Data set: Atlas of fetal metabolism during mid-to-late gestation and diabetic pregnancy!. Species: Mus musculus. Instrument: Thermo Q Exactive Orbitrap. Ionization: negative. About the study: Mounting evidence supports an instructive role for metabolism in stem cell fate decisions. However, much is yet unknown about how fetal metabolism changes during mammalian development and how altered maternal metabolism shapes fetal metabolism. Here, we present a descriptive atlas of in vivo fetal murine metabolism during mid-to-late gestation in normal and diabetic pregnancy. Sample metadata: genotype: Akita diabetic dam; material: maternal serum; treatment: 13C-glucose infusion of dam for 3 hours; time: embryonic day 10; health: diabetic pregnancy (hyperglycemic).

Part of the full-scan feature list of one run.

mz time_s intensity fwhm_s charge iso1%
101.0343 448 1.0e5 24 - -
272.9985 448 1.0e5 18 - -
308.0720 448 9.6e4 15 - -
206.0087 448 9.0e4 15 - -
92.0425 448 8.4e4 18 - -
71.0188 448 7.6e4 30 - -
521.0300 448 7.2e4 12 - -
303.1107 448 7.0e4 15 - -
74.9981 448 6.3e4 21 - -
152.0336 448 5.8e4 322 - -
346.0540 451 4.9e5 18 - -
145.0785 451 4.8e5 12 - -
146.0434 451 4.3e5 36 - -
270.0753 451 3.2e5 18 - -
335.0936 451 3.0e5 33 - -
100.0289 451 2.6e5 36 - -
123.9863 451 2.5e5 12 - -
202.0707 451 2.5e5 18 - -
124.0160 451 2.3e5 18 - -
123.9978 451 2.2e5 24 - -
179.0797 451 2.1e5 12 - -
89.0316 451 2.1e5 15 - -
72.9915 451 1.7e5 36 - -
87.0435 451 1.6e5 54 - -
179.1193 451 1.5e5 21 - -
152.0539 451 1.4e5 27 - -
87.0345 451 1.4e5 33 - -
492.1176 451 1.4e5 33 - -
493.1206 451 1.2e5 24 - -
286.9766 451 1.2e5 21 - -
101.0333 451 9.5e4 24 - -
99.0435 451 8.3e4 39 - -
101.0502 451 7.1e4 21 - -
396.0165 451 7.1e4 15 - -
201.0372 451 6.6e4 36 - -
119.0474 451 6.2e4 27 - -
185.1407 451 5.8e4 18 - -
193.0339 454 4.6e5 21 - -
146.0574 454 3.5e5 18 - -
372.1189 454 2.6e5 42 - -
